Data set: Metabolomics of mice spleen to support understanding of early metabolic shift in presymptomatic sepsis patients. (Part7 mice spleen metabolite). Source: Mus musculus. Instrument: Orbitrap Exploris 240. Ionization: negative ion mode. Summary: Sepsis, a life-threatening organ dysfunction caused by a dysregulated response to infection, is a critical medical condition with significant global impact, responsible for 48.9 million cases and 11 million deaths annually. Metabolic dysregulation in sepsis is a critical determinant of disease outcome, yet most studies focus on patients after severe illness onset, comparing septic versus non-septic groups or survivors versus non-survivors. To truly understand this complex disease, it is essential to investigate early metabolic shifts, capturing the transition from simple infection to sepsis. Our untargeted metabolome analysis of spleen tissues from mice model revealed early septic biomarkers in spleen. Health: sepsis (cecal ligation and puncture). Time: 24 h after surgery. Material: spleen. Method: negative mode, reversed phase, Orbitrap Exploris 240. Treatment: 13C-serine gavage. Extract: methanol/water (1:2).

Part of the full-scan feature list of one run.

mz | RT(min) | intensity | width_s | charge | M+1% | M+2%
391.112 | 5.77 | 6.8e4 | 5 | - | - | -
358.198 | 5.78 | 4.3e5 | 3 | 1 | 14 | -
290.115 | 5.78 | 2.9e5 | 3 | - | - | -
593.311 | 5.78 | 2.5e5 | 3 | 2 | 50 | -
372.139 | 5.78 | 2.2e5 | 3 | - | - | -
403.068 | 5.78 | 2.0e5 | 3 | - | - | -
410.205 | 5.78 | 1.6e5 | 3 | - | - | -
358.071 | 5.78 | 1.4e5 | 3 | - | - | -
478.241 | 5.78 | 1.2e5 | 2 | - | - | -
393.040 | 5.78 | 1.1e5 | 4 | - | - | -
348.042 | 5.78 | 7.8e4 | 3 | - | - | -
496.230 | 5.78 | 7.1e4 | 2 | - | - | -
384.019 | 5.78 | 6.5e4 | 3 | - | - | -
471.225 | 5.80 | 5.5e5 | 3 | 1 | 30 | -
543.108 | 5.80 | 4.5e5 | 3 | - | - | -
88.040 | 5.80 | 2.9e5 | 3 | - | - | -
271.015 | 5.80 | 2.5e5 | 4 | - | - | -
583.150 | 5.80 | 2.2e5 | 3 | - | - | -
306.992 | 5.80 | 2.2e5 | 3 | - | - | -
308.000 | 5.80 | 1.9e5 | 3 | - | - | -
350.172 | 5.80 | 1.9e5 | 3 | - | - | -
343.976 | 5.80 | 1.5e5 | 3 | - | - | -
281.099 | 5.80 | 1.4e5 | 3 | - | - | -
593.179 | 5.80 | 1.3e5 | 3 | - | - | -
376.037 | 5.80 | 1.2e5 | 3 | - | - | -
288.157 | 5.80 | 9.9e4 | 3 | - | - | -
351.078 | 5.80 | 9.9e4 | 3 | - | - | -
254.080 | 5.80 | 9.8e4 | 3 | - | - | -
318.029 | 5.80 | 9.2e4 | 3 | - | - | -
345.973 | 5.80 | 8.9e4 | 3 | - | - | -
317.020 | 5.80 | 8.8e4 | 3 | - | - | -
337.034 | 5.80 | 8.8e4 | 3 | - | - | -
349.101 | 5.80 | 8.8e4 | 3 | - | - | -
272.023 | 5.80 | 8.2e4 | 3 | - | - | -
564.255 | 5.80 | 8.2e4 | 3 | - | - | -
318.113 | 5.80 | 7.9e4 | 3 | - | - | -
342.968 | 5.80 | 7.7e4 | 3 | - | - | -
308.989 | 5.80 | 7.7e4 | 3 | - | - | -
383.011 | 5.80 | 7.4e4 | 3 | - | - | -
236.106 | 5.80 | 7.0e4 | 3 | - | - | -
403.021 | 5.80 | 6.5e4 | 3 | - | - | -
560.114 | 5.81 | 4.0e5 | 3 | - | - | -
359.974 | 5.81 | 4.0e5 | 3 | - | - | -
570.142 | 5.81 | 3.0e5 | 3 | 1 | 33 | -
335.034 | 5.81 | 2.8e5 | 3 | - | - | -
361.971 | 5.81 | 2.2e5 | 3 | - | - | -
331.141 | 5.81 | 2.1e5 | 3 | - | - | -
466.223 | 5.81 | 2.1e5 | 3 | - | - | -
325.005 | 5.81 | 2.1e5 | 3 | - | - | -
380.183 | 5.81 | 1.8e5 | 3 | 1 | 21 | -
360.981 | 5.81 | 1.6e5 | 3 | - | - | -
562.111 | 5.81 | 1.5e5 | 3 | - | - | -
303.096 | 5.81 | 1.2e5 | 3 | - | - | -
378.036 | 5.81 | 1.2e5 | 3 | - | - | -
362.978 | 5.81 | 9.5e4 | 3 | - | - | -
480.964 | 5.81 | 8.8e4 | 3 | - | - | -
591.315 | 5.81 | 6.6e4 | 6 | - | - | -
331.162 | 5.81 | 6.5e4 | 3 | - | - | -
382.101 | 5.82 | 5.3e5 | 3 | 1 | 18 | -
925.029 | 5.82 | 2.8e5 | 3 | 2 | 105 | -
377.183 | 5.82 | 2.6e5 | 3 | - | - | -
386.205 | 5.82 | 2.2e5 | 3 | - | - | -
392.035 | 5.82 | 1.7e5 | 3 | - | - | -
374.982 | 5.82 | 1.4e5 | 3 | - | - | -
948.031 | 5.82 | 1.3e5 | 3 | 2 | 78 | -
385.009 | 5.82 | 1.3e5 | 3 | 1 | 33 | -
204.124 | 5.82 | 1.2e5 | 3 | - | - | -
361.105 | 5.82 | 1.0e5 | 3 | - | - | -
348.159 | 5.82 | 9.9e4 | 5 | - | - | -
316.151 | 5.82 | 8.7e4 | 3 | - | - | -
274.141 | 5.82 | 8.2e4 | 3 | - | - | -
434.204 | 5.82 | 6.7e4 | 3 | - | - | -
332.031 | 5.83 | 5.1e5 | 3 | 1 | 9 | 32
286.177 | 5.83 | 3.6e5 | 6 | 1 | 13 | -
402.178 | 5.83 | 3.4e5 | 3 | 1 | 17 | -
398.183 | 5.83 | 2.1e5 | 5 | 1 | 28 | -
323.998 | 5.83 | 1.2e5 | 3 | - | - | -
226.120 | 5.83 | 1.2e5 | 4 | - | - | -
400.170 | 5.83 | 9.7e4 | 4 | - | - | -
366.016 | 5.84 | 3.4e5 | 2 | - | - | -
355.987 | 5.84 | 2.0e5 | 2 | - | - | -
917.032 | 5.84 | 1.4e5 | 3 | 2 | 129 | -
398.155 | 5.84 | 9.5e4 | 4 | - | - | -
345.958 | 5.84 | 8.7e4 | 3 | - | - | -
227.104 | 5.85 | 4.3e5 | 3 | - | - | -
522.142 | 5.85 | 3.2e5 | 2 | - | - | -
478.129 | 5.85 | 3.2e5 | 3 | - | - | -
389.240 | 5.85 | 3.1e5 | 3 | - | - | -
130.087 | 5.85 | 3.0e5 | 3 | - | - | -
488.158 | 5.85 | 2.6e5 | 3 | - | - | -
859.417 | 5.85 | 2.3e5 | 3 | - | - | -
476.136 | 5.85 | 2.2e5 | 3 | - | - | -
593.330 | 5.85 | 2.1e5 | 3 | 2 | 53 | -
437.241 | 5.85 | 1.8e5 | 3 | - | - | -
741.337 | 5.85 | 1.5e5 | 3 | - | - | -
575.182 | 5.85 | 1.3e5 | 3 | - | - | -
651.322 | 5.85 | 1.1e5 | 3 | - | - | -
344.182 | 5.85 | 1.1e5 | 3 | - | - | -
298.141 | 5.85 | 1.1e5 | 3 | - | - | -
321.018 | 5.85 | 9.7e4 | 3 | - | - | -
585.211 | 5.85 | 8.5e4 | 4 | - | - | -
329.984 | 5.85 | 7.6e4 | 4 | - | - | -
456.168 | 5.86 | 5.7e5 | 3 | - | - | -
325.989 | 5.86 | 5.5e5 | 4 | - | - | -
202.122 | 5.86 | 5.0e5 | 3 | - | - | -
457.175 | 5.86 | 4.8e5 | 3 | - | - | -
157.135 | 5.86 | 4.4e5 | 3 | - | - | -
269.112 | 5.86 | 3.9e5 | 3 | - | - | -
425.239 | 5.86 | 3.6e5 | 3 | - | - | -
486.294 | 5.86 | 3.6e5 | 3 | 1 | 30 | -
327.986 | 5.86 | 3.3e5 | 4 | - | - | -
342.052 | 5.86 | 2.9e5 | 3 | 1 | 23 | 44
318.149 | 5.86 | 2.7e5 | 3 | - | - | -
490.149 | 5.86 | 1.9e5 | 3 | - | - | -
459.176 | 5.86 | 1.8e5 | 3 | - | - | -
317.093 | 5.86 | 1.7e5 | 3 | - | - | -
500.179 | 5.86 | 1.6e5 | 3 | - | - | -
315.117 | 5.86 | 1.5e5 | 3 | - | - | -
342.167 | 5.86 | 1.4e5 | 3 | - | - | -
227.121 | 5.86 | 1.3e5 | 3 | - | - | -
371.230 | 5.86 | 1.2e5 | 3 | - | - | -
369.037 | 5.86 | 1.2e5 | 3 | - | - | -
237.101 | 5.86 | 1.2e5 | 3 | - | - | -
515.151 | 5.86 | 1.1e5 | 3 | - | - | -
331.082 | 5.86 | 9.8e4 | 3 | - | - | -
337.100 | 5.86 | 8.8e4 | 3 | - | - | -
520.300 | 5.86 | 8.8e4 | 3 | - | - | -
570.161 | 5.86 | 8.5e4 | 3 | - | - | -
399.273 | 5.86 | 8.2e4 | 3 | - | - | -
557.101 | 5.86 | 8.0e4 | 3 | - | - | -
286.102 | 5.86 | 7.2e4 | 3 | - | - | -
203.087 | 5.86 | 6.9e4 | 3 | - | - | -
305.045 | 5.86 | 6.6e4 | 3 | - | - | -
291.021 | 5.87 | 5.2e5 | 3 | - | - | -
688.310 | 5.87 | 4.8e5 | 2 | - | - | -
233.096 | 5.87 | 4.3e5 | 3 | - | - | -
326.997 | 5.87 | 3.3e5 | 3 | 1 | 14 | 51
300.041 | 5.87 | 3.1e5 | 5 | - | - | -
446.980 | 5.87 | 1.8e5 | 3 | - | - | -
290.013 | 5.87 | 1.3e5 | 4 | - | - | -
305.081 | 5.87 | 1.2e5 | 2 | - | - | -
293.018 | 5.87 | 1.2e5 | 4 | - | - | -
414.034 | 5.87 | 6.8e4 | 4 | - | - | -
435.228 | 5.87 | 6.6e4 | 4 | - | - | -
516.189 | 5.88 | 2.9e5 | 2 | - | - | -
532.184 | 5.88 | 2.3e5 | 3 | - | - | -
524.152 | 5.88 | 2.0e5 | 3 | 1 | 41 | -
331.060 | 5.88 | 1.8e5 | 3 | - | - | -
504.305 | 5.88 | 1.2e5 | 3 | - | - | -
534.314 | 5.88 | 9.5e4 | 3 | - | - | -
176.039 | 5.88 | 9.3e4 | 2 | - | - | -
232.132 | 5.88 | 8.6e4 | 2 | - | - | -
766.414 | 5.88 | 6.4e4 | 7 | - | - | -
420.210 | 5.89 | 5.7e5 | 3 | 1 | 15 | -
345.128 | 5.89 | 5.4e5 | 3 | 1 | 17 | -
320.023 | 5.89 | 5.2e5 | 3 | - | - | -
589.357 | 5.89 | 4.8e5 | 3 | 1 | 26 | -
357.214 | 5.89 | 3.8e5 | 3 | - | - | -
403.220 | 5.89 | 2.8e5 | 3 | - | - | -
356.000 | 5.89 | 1.9e5 | 3 | - | - | -
338.149 | 5.89 | 1.4e5 | 4 | - | - | -
322.020 | 5.89 | 1.3e5 | 3 | - | - | -
321.031 | 5.89 | 1.2e5 | 3 | - | - | -
846.376 | 5.89 | 1.2e5 | 3 | 1 | 41 | -
416.165 | 5.89 | 1.2e5 | 4 | - | - | -
357.997 | 5.89 | 1.0e5 | 3 | - | - | -
357.007 | 5.89 | 8.9e4 | 3 | - | - | -
299.123 | 5.89 | 8.7e4 | 3 | - | - | -
413.240 | 5.89 | 7.0e4 | 2 | - | - | -
416.197 | 5.89 | 6.9e4 | 3 | - | - | -
331.178 | 5.91 | 1.4e5 | 3 | - | - | -
239.903 | 5.91 | 1.4e5 | 11 | - | - | -
298.177 | 5.91 | 6.9e4 | 7 | - | - | -
178.978 | 5.92 | 5.0e5 | 7 | - | - | -
225.897 | 5.92 | 4.5e5 | 5 | - | - | -
135.902 | 5.92 | 4.0e5 | 5 | - | - | -
102.949 | 5.92 | 3.3e5 | 7 | - | - | -
430.181 | 5.92 | 2.4e5 | 3 | - | - | -
352.164 | 5.92 | 2.3e5 | 3 | - | - | -
126.881 | 5.92 | 2.0e5 | 7 | - | - | -
180.900 | 5.92 | 1.9e5 | 11 | - | - | -
215.868 | 5.92 | 1.8e5 | 5 | - | - | -
125.873 | 5.92 | 1.6e5 | 5 | - | - | -
227.894 | 5.92 | 1.4e5 | 5 | - | - | -
170.871 | 5.92 | 1.4e5 | 9 | - | - | -
424.007 | 5.92 | 1.3e5 | 3 | - | - | -
137.899 | 5.92 | 1.3e5 | 5 | - | - | -
229.874 | 5.92 | 1.2e5 | 5 | - | - | -
217.866 | 5.92 | 1.2e5 | 4 | - | - | -
211.918 | 5.92 | 1.0e5 | 5 | - | - | -
127.870 | 5.92 | 1.0e5 | 5 | - | - | -
256.955 | 5.92 | 9.0e4 | 5 | - | - | -
138.907 | 5.92 | 8.6e4 | 11 | - | - | -
503.197 | 5.92 | 7.9e4 | 3 | - | - | -
187.861 | 5.92 | 7.9e4 | 5 | - | - | -
354.161 | 5.92 | 7.0e4 | 3 | - | - | -
193.877 | 5.92 | 6.4e4 | 5 | - | - | -
197.902 | 5.92 | 6.4e4 | 4 | - | - | -
136.910 | 5.93 | 2.6e5 | 11 | - | - | -
336.859 | 5.93 | 2.5e5 | 16 | 1 | 11 | 23
